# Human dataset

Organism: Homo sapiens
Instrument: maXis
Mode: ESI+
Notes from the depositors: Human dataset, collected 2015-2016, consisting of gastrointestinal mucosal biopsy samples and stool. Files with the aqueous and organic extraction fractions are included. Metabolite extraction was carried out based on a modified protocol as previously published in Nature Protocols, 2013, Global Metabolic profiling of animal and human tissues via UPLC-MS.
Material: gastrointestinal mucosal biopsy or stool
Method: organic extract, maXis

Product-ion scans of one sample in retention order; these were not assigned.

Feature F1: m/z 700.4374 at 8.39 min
109.0947: I = 0.078
146.9776: I = 0.156
184.0693: I = 1.000
313.2680: I = 0.078
339.2820: I = 0.294
340.2832: I = 0.100
439.3344: I = 0.096
506.3468: I = 0.104
517.3735: I = 0.537
518.3826: I = 0.131
641.3644: I = 0.335
642.3668: I = 0.097
643.3847: I = 0.094
700.4367: I = 0.163

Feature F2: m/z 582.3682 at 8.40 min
98.9838: I = 0.067
106.0472: I = 0.042
155.0069: I = 0.154
173.0178: I = 0.198
186.0141: I = 0.036
323.3279: I = 0.058
397.3620: I = 1.000
398.3668: I = 0.256
399.3670: I = 0.055
410.3565: I = 0.176
477.3247: I = 0.047
478.3333: I = 0.036
525.1684: I = 0.047
558.0085: I = 0.059

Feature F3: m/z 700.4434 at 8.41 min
146.9787: I = 0.163
184.0703: I = 1.000
185.0728: I = 0.108
191.1432: I = 0.076
313.2701: I = 0.104
337.2726: I = 0.101
339.2823: I = 0.319
364.2502: I = 0.121
517.3783: I = 0.578
518.3849: I = 0.123
519.3874: I = 0.070
641.3750: I = 0.334
642.3702: I = 0.070
700.4435: I = 0.268

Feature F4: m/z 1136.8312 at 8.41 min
146.9788: I = 0.230
184.0693: I = 0.086
603.5253: I = 0.047
604.5193: I = 0.052
625.5074: I = 0.113
626.5077: I = 0.046
627.5142: I = 0.043
749.5018: I = 0.275
750.5024: I = 0.184
750.5688: I = 0.032
808.5737: I = 1.000
809.5759: I = 0.420
810.5786: I = 0.116
811.5838: I = 0.033

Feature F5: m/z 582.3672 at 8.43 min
98.9822: I = 0.072
106.0485: I = 0.033
155.0078: I = 0.204
173.0173: I = 0.176
186.0145: I = 0.025
239.0427: I = 0.029
323.3262: I = 0.025
397.3603: I = 1.000
398.3638: I = 0.229
399.3666: I = 0.050
410.3552: I = 0.145
411.3577: I = 0.049
477.3230: I = 0.058
525.1723: I = 0.064

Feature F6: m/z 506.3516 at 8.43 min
125.0004: I = 0.159
138.1352: I = 0.112
184.0681: I = 0.130
253.9725: I = 0.106
303.0090: I = 0.115
305.2866: I = 0.110
333.1953: I = 0.101
336.3544: I = 1.000
337.3582: I = 0.197
337.3920: I = 0.115
354.3657: I = 0.238
369.3391: I = 0.133
434.3284: I = 0.417
490.3531: I = 0.194

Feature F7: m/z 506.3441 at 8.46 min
104.1008: I = 0.150
155.0038: I = 0.182
269.1931: I = 0.155
304.2484: I = 0.126
315.0669: I = 0.121
336.3507: I = 1.000
337.3544: I = 0.214
346.9250: I = 0.134
354.3616: I = 0.182
355.3682: I = 0.158
434.3251: I = 0.141
435.3405: I = 0.133
461.2396: I = 0.134
490.3610: I = 0.182

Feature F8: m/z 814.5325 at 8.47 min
124.9955: I = 0.042
146.9761: I = 0.044
184.0672: I = 1.000
185.0702: I = 0.140
186.0712: I = 0.024
341.2938: I = 0.028
502.3141: I = 0.041
603.5107: I = 0.023
627.5118: I = 0.038
629.5320: I = 0.124
630.5308: I = 0.037
810.5679: I = 0.058
811.5723: I = 0.041
812.5920: I = 0.054

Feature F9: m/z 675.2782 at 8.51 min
117.0747: I = 0.015
123.1214: I = 0.015
125.0011: I = 0.019
133.1022: I = 0.024
184.0712: I = 0.275
185.0747: I = 0.019
237.9354: I = 0.016
321.2394: I = 0.019
341.3010: I = 0.025
349.2614: I = 0.025
367.1933: I = 0.038
409.1713: I = 0.082
471.1273: I = 0.062
675.2776: I = 1.000

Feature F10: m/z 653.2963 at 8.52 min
181.0265: I = 0.654
184.0718: I = 0.328
264.2626: I = 0.248
267.1080: I = 0.250
283.1080: I = 0.303
313.1196: I = 0.469
367.1642: I = 0.502
369.1790: I = 0.909
370.1837: I = 0.232
541.1744: I = 0.221
597.2380: I = 0.670
598.2457: I = 0.496
599.2540: I = 0.201
653.2937: I = 1.000

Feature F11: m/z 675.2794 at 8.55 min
104.1087: I = 0.128
109.1050: I = 0.109
144.0611: I = 0.106
184.0712: I = 1.000
252.2275: I = 0.116
327.2091: I = 0.118
360.0936: I = 0.116
367.1938: I = 0.110
368.1937: I = 0.124
373.2042: I = 0.211
409.1778: I = 0.189
415.2104: I = 0.115
673.2668: I = 0.350
675.2811: I = 0.891

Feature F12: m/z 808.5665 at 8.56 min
146.9785: I = 0.822
147.9825: I = 0.030
184.0692: I = 1.000
185.0722: I = 0.046
465.2301: I = 0.048
603.5216: I = 0.217
604.5250: I = 0.115
625.5031: I = 0.557
626.5068: I = 0.254
627.5122: I = 0.087
749.4944: I = 0.448
750.4952: I = 0.178
751.5005: I = 0.046
808.5655: I = 0.729
